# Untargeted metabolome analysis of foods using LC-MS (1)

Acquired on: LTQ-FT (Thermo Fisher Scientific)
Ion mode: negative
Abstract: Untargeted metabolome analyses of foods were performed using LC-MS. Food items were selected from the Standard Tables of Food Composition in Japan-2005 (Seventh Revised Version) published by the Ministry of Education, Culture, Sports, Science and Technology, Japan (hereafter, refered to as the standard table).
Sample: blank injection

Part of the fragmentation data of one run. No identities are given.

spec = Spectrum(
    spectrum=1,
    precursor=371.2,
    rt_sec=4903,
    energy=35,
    peak_list={353.3: 100, 335.4: 8, 325.3: 6, 339.7: 4, 271.1: 4, 355.3: 4, 277.1: 3, 311.4: 3, 327.4: 3, 350.1: 3, 255.3: 2, 356.1: 2, 301.3: 2, 197.0: 2, 241.6: 2, 201.0: 2, 175.0: 1, 217.2: 1}
)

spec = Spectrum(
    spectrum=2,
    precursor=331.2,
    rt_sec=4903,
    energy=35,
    peak_list={313.3: 100, 268.2: 5, 315.2: 4, 285.0: 3, 287.0: 2, 295.3: 1, 273.1: 1, 269.3: 1}
)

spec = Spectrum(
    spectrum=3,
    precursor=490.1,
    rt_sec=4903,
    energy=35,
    peak_list={454.2: 100, 471.5: 8, 443.7: 5, 455.3: 5, 472.3: 4, 446.1: 4, 237.0: 3, 383.3: 3, 466.6: 2, 347.5: 2, 436.3: 2, 233.8: 2, 418.1: 2, 389.1: 2, 421.3: 1, 444.4: 1, 451.6: 1, 415.9: 1}
)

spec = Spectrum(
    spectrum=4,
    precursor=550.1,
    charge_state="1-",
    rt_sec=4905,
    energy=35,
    peak_list={454.3: 100, 219.9: 80, 514.2: 55, 201.8: 22, 531.9: 16, 503.9: 13, 512.1: 7, 482.1: 6, 456.1: 6, 281.2: 5, 506.5: 5, 284.3: 4, 255.1: 4, 446.4: 4, 259.7: 4, 476.3: 3, 541.5: 3, 400.9: 3}
)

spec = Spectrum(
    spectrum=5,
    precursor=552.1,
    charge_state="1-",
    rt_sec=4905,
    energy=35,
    peak_list={456.3: 100, 221.9: 67, 516.2: 53, 204.0: 36, 533.5: 31, 454.4: 26, 534.3: 23, 455.2: 20, 507.6: 19, 371.8: 14, 220.8: 12, 219.9: 12, 477.4: 11, 514.2: 9, 202.6: 8, 479.3: 8, 179.7: 7, 382.1: 6}
)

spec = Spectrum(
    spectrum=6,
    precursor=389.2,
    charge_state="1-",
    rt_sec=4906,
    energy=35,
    peak_list={371.3: 100, 353.1: 17, 342.9: 15, 185.2: 11, 373.3: 9, 372.2: 8, 199.1: 8, 320.8: 7, 159.0: 6, 227.4: 5, 205.0: 5, 173.0: 4, 271.2: 4, 191.1: 4, 177.1: 4, 327.1: 3, 297.5: 3, 337.3: 3}
)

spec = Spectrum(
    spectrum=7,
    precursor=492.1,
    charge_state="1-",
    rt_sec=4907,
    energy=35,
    peak_list={456.1: 100, 454.2: 75, 445.3: 11, 457.2: 8, 446.3: 7, 475.7: 7, 474.3: 6, 473.5: 5, 447.6: 4, 327.4: 4, 407.0: 4, 434.0: 4, 476.8: 3, 465.4: 3, 430.3: 3, 354.2: 3, 271.0: 2, 389.9: 2}
)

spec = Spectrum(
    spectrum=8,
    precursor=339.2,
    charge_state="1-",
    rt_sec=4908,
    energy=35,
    peak_list={321.2: 100, 183.0: 22, 323.3: 15, 295.3: 5, 184.0: 3, 277.2: 3, 322.0: 3, 271.3: 2, 267.8: 2, 293.2: 2, 311.4: 2, 273.4: 2, 303.2: 2, 197.9: 1, 196.8: 1, 253.1: 1, 339.3: 1}
)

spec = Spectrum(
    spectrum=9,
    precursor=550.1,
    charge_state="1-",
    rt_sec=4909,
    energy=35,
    peak_list={456.2: 100, 221.9: 65, 506.0: 22, 219.9: 21, 516.2: 20, 454.0: 19, 203.8: 16, 534.2: 14, 514.2: 13, 464.3: 11, 533.3: 10, 515.3: 9, 353.5: 8, 488.2: 7, 536.0: 7, 508.4: 6, 255.4: 5, 494.2: 5}
)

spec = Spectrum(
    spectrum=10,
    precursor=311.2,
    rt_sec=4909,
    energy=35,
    peak_list={293.2: 100, 183.1: 49, 267.2: 37, 249.3: 18, 184.0: 9, 253.3: 6, 239.2: 6, 247.1: 6, 283.1: 5, 197.1: 5, 197.9: 4, 269.3: 4, 265.2: 4, 311.3: 4, 211.3: 3, 225.1: 3, 157.1: 3, 264.4: 2}
)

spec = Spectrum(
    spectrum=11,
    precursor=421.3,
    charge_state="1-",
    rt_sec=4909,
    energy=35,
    peak_list={403.3: 100, 357.3: 51, 325.3: 35, 375.0: 21, 377.2: 20, 339.4: 19, 341.4: 16, 321.1: 14, 389.3: 13, 386.1: 12, 385.2: 11, 363.5: 9, 353.3: 8, 344.8: 8, 338.0: 8, 384.2: 7, 404.0: 7, 347.0: 6}
)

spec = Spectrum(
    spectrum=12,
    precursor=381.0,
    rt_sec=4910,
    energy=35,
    peak_list={363.4: 100, 337.0: 64, 362.6: 43, 319.4: 39, 313.4: 36, 231.2: 35, 266.0: 34, 335.3: 22, 336.0: 21, 345.2: 21, 365.4: 21, 207.0: 21, 338.2: 18, 364.1: 16, 292.9: 15, 242.9: 13, 353.3: 13, 220.2: 12}
)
